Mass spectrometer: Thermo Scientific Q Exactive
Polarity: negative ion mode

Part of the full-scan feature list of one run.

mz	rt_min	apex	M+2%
239.129	2.68	5.7e4	-
351.218	2.68	5.6e4	-
74.024	2.68	5.5e4	-
255.365	2.68	5.4e4	-
221.155	2.68	5.1e4	-
455.220	2.68	4.7e4	-
122.023	2.68	4.7e4	-
173.957	2.68	4.6e4	-
131.035	2.68	4.3e4	-
112.971	2.68	4.2e4	-
186.077	2.68	4.0e4	-
200.093	2.69	1.8e5	-
130.944	2.69	1.7e5	-
166.014	2.69	1.3e5	-
213.015	2.69	1.2e5	-
213.052	2.69	8.6e4	-
196.025	2.69	7.9e4	-
78.941	2.69	7.0e4	-
118.918	2.69	6.5e4	-
117.929	2.69	5.8e4	-
181.992	2.69	4.8e4	-
103.022	2.69	4.7e4	-
685.544	2.69	4.7e4	-
121.072	2.69	4.5e4	-
298.943	2.70	1.6e5	-
183.005	2.70	1.2e5	-
99.926	2.70	8.1e4	-
114.936	2.70	7.7e4	-
181.017	2.70	7.6e4	-
149.061	2.70	6.8e4	-
113.061	2.70	6.8e4	-
197.020	2.70	6.6e4	-
176.072	2.70	5.5e4	-
112.040	2.70	5.0e4	-
149.969	2.70	3.9e4	-
173.082	2.70	3.7e4	-
142.087	2.71	4.3e5	-
165.041	2.71	3.6e5	-
130.066	2.71	2.3e5	-
131.071	2.71	2.0e5	-
